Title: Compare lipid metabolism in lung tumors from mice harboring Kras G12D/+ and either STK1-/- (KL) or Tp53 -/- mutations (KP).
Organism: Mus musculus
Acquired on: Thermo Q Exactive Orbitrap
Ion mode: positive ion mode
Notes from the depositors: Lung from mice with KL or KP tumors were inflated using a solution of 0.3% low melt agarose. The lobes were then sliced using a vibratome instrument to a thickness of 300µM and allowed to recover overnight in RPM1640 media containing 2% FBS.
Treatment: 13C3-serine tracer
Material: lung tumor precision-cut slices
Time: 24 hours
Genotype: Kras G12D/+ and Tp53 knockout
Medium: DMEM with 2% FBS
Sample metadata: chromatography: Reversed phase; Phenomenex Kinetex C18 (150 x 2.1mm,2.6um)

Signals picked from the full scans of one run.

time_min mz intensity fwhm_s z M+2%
14.33 1315.203 1.5e6 9 - -
14.33 652.659 1.1e6 6 - -
14.33 804.638 1.1e6 6 - -
14.33 1004.845 7.1e5 13 1 -
14.34 836.695 1.5e6 6 1 -
14.34 634.577 7.0e5 5 1 -
14.34 866.662 7.0e5 14 1 -
14.34 1267.149 6.1e5 6 1 -
14.34 905.758 5.5e5 20 - -
14.35 597.545 2.0e6 5 1 -
14.35 838.702 1.6e6 6 - -
14.35 1317.210 8.5e5 9 - -
14.36 852.684 2.3e6 8 1 -
14.36 952.795 1.1e6 12 - -
14.36 964.807 1.0e6 13 1 -
14.36 619.527 3.2e6 5 1 -
14.36 943.715 3.1e6 22 1 -
14.36 858.738 2.1e6 6 1 24
14.36 652.587 8.4e5 6 1 -
14.36 771.647 7.3e5 9 1 -
14.37 908.806 2.5e6 19 1 -
14.37 678.618 8.6e5 13 - -
14.37 617.550 5.7e5 10 - -
14.38 790.692 3.2e6 12 1 -
14.38 1316.207 1.4e6 11 - -
14.38 815.553 7.5e5 27 - -
14.39 828.647 5.2e6 7 1 23
14.39 902.760 3.1e6 14 1 21
14.39 886.776 2.3e6 20 - -
14.39 650.597 6.2e5 10 - -
14.39 930.751 6.0e5 12 - -
14.39 687.547 5.5e5 23 - -
14.40 577.517 3.5e6 7 1 -
14.40 628.551 1.3e6 6 - -
14.41 535.545 2.9e6 13 1 -
14.41 953.799 7.8e5 15 - -
14.42 849.699 6.3e5 5 - -
14.42 1225.138 5.6e5 5 1 -
14.43 631.566 3.1e6 6 1 -
14.43 808.702 9.0e5 6 - -
14.43 613.555 6.5e5 8 - -
14.43 1322.266 6.1e5 7 1 -
14.43 596.561 5.0e6 6 1 -
14.43 826.713 3.2e6 7 - -
14.43 1344.248 8.6e5 7 1 43
14.43 910.813 6.8e5 18 - -
14.44 977.756 2.0e6 19 - -
14.44 601.518 1.6e6 11 1 -
14.44 876.645 1.5e6 7 1 22
14.44 848.694 1.1e6 6 - -
14.44 861.742 5.8e5 10 - -
14.45 867.728 4.2e6 14 1 13
14.45 958.786 3.7e6 14 1 26
14.45 919.848 3.0e6 18 1 28
14.45 1022.816 1.7e6 39 1 -
14.45 845.662 1.5e6 9 1 -
14.45 878.700 1.1e6 8 1 -
14.45 822.673 1.0e6 7 1 -
14.45 889.726 9.7e5 12 - -
14.45 945.757 6.7e5 18 - -
14.45 809.705 5.8e5 7 - -
14.47 770.681 3.4e6 19 1 -
14.47 887.780 6.0e5 28 - -
14.48 653.549 1.4e6 13 1 -
14.49 677.653 1.6e6 7 - -
14.49 865.553 7.0e5 7 1 -
14.50 733.692 6.9e5 8 1 -
14.50 675.532 5.2e5 5 - -
14.50 670.577 4.5e6 7 - -
14.50 712.600 6.8e5 8 - -
14.51 645.543 4.2e6 7 - -
14.51 918.694 3.6e6 9 1 15
14.51 956.807 8.1e5 23 1 -
14.51 854.700 7.4e5 11 - -
14.51 873.704 5.4e5 19 - -
14.51 661.517 5.2e5 6 - -
14.52 655.566 2.5e6 7 1 -
14.52 839.698 2.3e6 9 - -
14.52 623.561 1.8e6 7 1 -
14.52 969.757 8.2e5 18 - -
14.52 1024.823 6.6e5 10 - -
14.53 854.759 1.1e6 15 - -
14.53 892.677 7.8e5 13 1 -
14.53 979.763 6.1e5 16 - -
14.54 646.546 1.6e6 7 1 -
14.54 1001.757 5.5e5 21 1 -
14.55 690.603 5.5e6 7 1 13
14.55 846.292 1.6e6 6 1 54
14.55 673.578 1.2e6 19 - -
14.55 695.558 6.2e5 8 1 -
14.55 584.561 6.1e5 27 - -
14.56 889.842 1.2e6 35 - -
14.56 874.629 6.9e5 6 1 -
14.57 564.543 4.8e6 7 - -
14.57 603.532 3.3e6 7 1 -
14.57 654.566 7.9e5 7 - -
14.57 690.635 8.3e5 6 - -
14.57 952.824 5.4e5 12 - -
14.58 975.811 1.9e6 21 - -
14.58 959.825 9.1e5 18 1 -
14.58 717.622 6.3e5 10 - -
14.59 632.635 2.6e6 8 1 31
14.59 982.879 1.7e6 39 - -
14.59 978.760 1.4e6 23 - -
14.59 851.697 1.3e6 8 - -
14.59 565.546 1.1e6 7 - -
14.59 993.731 6.4e5 17 - -
14.60 997.804 4.5e6 18 - -
14.60 945.714 9.9e5 8 1 -
14.60 855.668 7.2e5 9 - -
14.60 830.654 6.3e5 8 - -
14.61 672.626 3.8e6 6 1 30
14.61 728.582 5.7e5 5 - -
14.62 958.822 1.3e6 16 - -
14.62 994.770 6.1e5 15 - -
14.62 878.664 6.1e5 11 - -
14.62 852.701 6.1e5 7 - -
14.63 613.555 8.8e5 8 - -
14.63 1008.892 5.4e5 20 - -
14.63 854.659 1.5e6 12 - -
14.63 621.628 5.2e5 7 - -
14.64 629.550 5.5e6 6 1 -
14.64 651.532 1.5e6 7 1 -
14.64 916.677 6.3e5 9 1 -
14.64 879.668 5.5e5 8 - -
14.64 716.652 5.3e5 6 - -
14.65 658.610 1.7e6 6 1 52
14.65 677.547 7.6e5 6 1 -
14.66 993.763 5.2e5 13 - -
14.67 855.730 2.6e6 12 1 -
14.67 858.782 1.3e6 18 - -
14.67 826.634 9.8e5 13 1 -
14.67 794.650 5.8e5 7 - -
14.68 928.796 2.2e6 12 - -
14.68 905.747 2.2e6 18 - -
14.68 754.691 1.3e6 17 - -
14.68 716.618 1.1e6 12 - -
14.68 671.558 6.4e5 9 - -
14.69 666.603 4.3e6 12 1 13
14.69 919.716 3.1e6 15 - -
14.69 940.807 1.4e6 14 - -
14.69 918.744 1.3e6 14 - -
14.69 932.837 1.2e6 27 - -
14.69 983.882 1.1e6 39 - -
14.69 980.845 1.1e6 20 1 -
14.69 1009.891 8.4e5 35 - -
14.70 916.738 5.1e6 15 - -
14.70 881.757 1.8e6 20 - -
14.70 1503.408 8.2e5 14 - -
14.70 778.728 5.6e5 10 - -
14.70 995.710 5.6e5 9 1 -
14.70 960.882 7.6e5 7 - -
14.70 583.542 6.3e5 16 - -
14.71 906.790 2.7e6 27 - -
14.72 917.742 3.1e6 11 - -
14.72 580.593 7.3e5 13 - -
14.72 684.626 5.5e5 7 1 -
14.72 906.751 5.3e5 8 - -
14.73 644.634 5.6e6 8 1 13
14.73 920.710 5.5e6 10 1 20
14.73 929.800 1.2e6 13 1 -
14.73 891.851 6.6e5 30 - -
14.74 907.793 1.9e6 27 - -
14.74 941.810 9.9e5 15 - -
14.74 780.759 5.4e5 26 - -
14.75 755.695 8.7e5 16 - -
14.76 1398.951 9.0e5 11 1 -
14.77 934.785 5.1e6 23 - -
14.77 857.778 3.8e6 21 - -
14.77 1414.975 1.5e6 9 - -
14.77 882.761 1.1e6 16 - -
14.77 1504.408 5.7e5 11 - -
14.77 928.823 2.1e6 26 - -
14.77 853.747 2.1e6 14 - -
14.77 872.702 2.0e6 23 - -
14.77 1499.411 1.7e6 14 1 92
14.77 864.776 1.3e6 18 - -
14.77 1708.456 1.2e6 17 - -
14.77 674.608 1.1e6 8 1 -
14.77 1010.892 5.4e5 9 - -
14.77 892.856 5.4e5 10 - -
14.77 931.773 5.3e5 24 - -
14.77 984.886 5.3e5 30 - -
14.78 979.842 1.5e6 29 - -
14.78 816.649 8.2e5 5 1 -
14.78 832.679 7.0e5 10 - -
14.78 861.731 6.2e5 16 - -
14.78 1705.514 5.9e5 17 - -
14.79 1397.949 1.3e6 8 - -
14.79 720.665 6.9e5 19 1 -
14.79 1419.931 6.8e5 12 1 -
14.80 878.808 5.0e6 27 - -
14.80 927.820 3.7e6 32 - -
14.80 935.788 3.5e6 21 - -
14.80 852.744 3.2e6 16 - -
14.80 1709.464 9.0e5 15 1 -
14.80 653.548 8.8e5 6 - -
14.81 1703.502 1.3e6 13 1 -
14.81 1415.979 1.1e6 10 1 -
14.81 1498.409 1.1e6 16 - -
